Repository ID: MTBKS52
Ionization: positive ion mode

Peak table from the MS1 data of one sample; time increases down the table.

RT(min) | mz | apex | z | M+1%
15.22 | 313.909 | 2.7e1 | - | -
15.22 | 604.596 | 1.4e1 | - | -
15.23 | 551.542 | 1.3e1 | - | -
15.23 | 492.456 | 1.1e1 | - | -
15.23 | 467.857 | 6.1e0 | - | -
15.24 | 158.968 | 4.1e1 | - | -
15.25 | 109.523 | 1.4e1 | - | -
15.25 | 341.911 | 1.1e1 | - | -
15.25 | 213.898 | 8.1e0 | - | -
15.25 | 550.538 | 2.6e1 | - | -
15.25 | 507.269 | 2.5e1 | - | -
15.25 | 103.957 | 1.9e1 | - | -
15.25 | 452.407 | 7.1e0 | - | -
15.26 | 146.985 | 3.1e1 | - | -
15.27 | 480.460 | 1.6e1 | - | -
15.27 | 537.511 | 1.3e1 | - | -
15.27 | 509.500 | 1.2e1 | - | -
15.27 | 112.324 | 7.6e0 | - | -
15.28 | 167.988 | 1.4e1 | - | -
15.28 | 525.534 | 1.3e1 | - | -
15.29 | 100.964 | 2.2e1 | - | -
15.29 | 224.993 | 2.1e1 | - | -
15.29 | 544.491 | 1.4e1 | - | -
15.29 | 622.615 | 1.4e1 | - | -
15.29 | 639.174 | 1.2e1 | - | -
15.30 | 142.991 | 4.2e1 | - | -
15.30 | 102.128 | 2.8e1 | - | -
15.30 | 302.904 | 1.8e1 | - | -
15.30 | 112.193 | 5.3e0 | - | -
15.31 | 102.509 | 1.4e1 | - | -
15.31 | 583.191 | 1.3e1 | - | -
15.31 | 538.196 | 1.1e1 | - | -
15.31 | 582.205 | 2.4e1 | - | -
15.31 | 498.506 | 1.9e1 | - | -
15.31 | 541.572 | 1.1e1 | - | -
15.31 | 651.644 | 1.0e1 | - | -
15.31 | 136.028 | 1.0e1 | - | -
15.32 | 548.521 | 3.0e1 | - | -
15.32 | 413.280 | 1.1e1 | - | -
15.33 | 338.346 | 2.9e1 | - | -
15.33 | 109.025 | 1.2e1 | - | -
15.34 | 114.018 | 2.9e1 | - | -
15.34 | 551.534 | 1.9e1 | - | -
15.34 | 101.964 | 1.8e1 | - | -
15.34 | 185.989 | 1.7e1 | - | -
15.34 | 593.593 | 1.2e1 | - | -
15.34 | 109.520 | 1.1e1 | - | -
15.34 | 128.950 | 1.1e1 | - | -
15.35 | 354.931 | 1.9e1 | - | -
15.35 | 482.481 | 1.8e1 | - | -
15.35 | 560.522 | 1.7e1 | - | -
15.35 | 182.193 | 1.3e1 | - | -
15.36 | 602.570 | 1.8e1 | - | -
15.36 | 609.643 | 1.2e1 | - | -
15.36 | 111.692 | 1.1e1 | - | -
15.36 | 163.991 | 2.6e1 | - | -
15.36 | 636.645 | 1.8e1 | - | -
15.36 | 581.571 | 1.5e1 | - | -
15.36 | 586.578 | 9.5e0 | - | -
15.36 | 102.090 | 9.1e0 | - | -
15.36 | 547.516 | 8.1e0 | - | -
15.37 | 535.511 | 1.4e1 | - | -
15.38 | 550.533 | 3.3e1 | - | -
15.38 | 580.582 | 2.6e1 | - | -
15.38 | 510.509 | 2.6e1 | - | -
15.39 | 620.628 | 2.1e1 | - | -
15.39 | 496.493 | 1.4e1 | - | -
15.40 | 156.990 | 2.7e1 | - | -
15.40 | 928.235 | 1.6e1 | - | -
15.40 | 334.310 | 1.6e1 | - | -
15.41 | 163.996 | 3.2e1 | - | -
15.41 | 715.208 | 1.9e1 | - | -
15.41 | 159.972 | 1.4e1 | - | -
15.42 | 158.965 | 3.8e1 | - | -
15.42 | 578.566 | 3.2e1 | - | -
15.42 | 564.550 | 2.9e1 | - | -
15.42 | 484.475 | 2.1e1 | - | -
15.42 | 178.994 | 1.7e1 | - | -
15.42 | 536.521 | 2.5e1 | - | -
15.42 | 149.937 | 1.1e1 | - | -
15.42 | 288.912 | 5.8e0 | - | -
15.43 | 103.959 | 2.1e1 | - | -
15.43 | 102.125 | 1.6e1 | - | -
15.43 | 630.614 | 1.5e1 | - | -
15.43 | 387.816 | 7.6e0 | - | -
15.44 | 554.565 | 2.6e1 | - | -
15.44 | 102.506 | 1.2e1 | - | -
15.45 | 498.509 | 1.8e1 | - | -
15.45 | 484.495 | 1.6e1 | - | -
15.45 | 383.289 | 1.4e1 | - | -
15.46 | 338.353 | 2.8e1 | - | -
15.46 | 507.278 | 2.0e1 | - | -
15.46 | 100.962 | 1.7e1 | - | -
15.46 | 101.972 | 1.3e1 | - | -
15.46 | 586.529 | 1.3e1 | - | -
15.46 | 637.680 | 1.3e1 | - | -
15.47 | 562.541 | 3.0e1 | - | -
15.47 | 146.982 | 2.9e1 | - | -
15.47 | 548.516 | 2.8e1 | - | -
15.47 | 109.523 | 1.5e1 | - | -
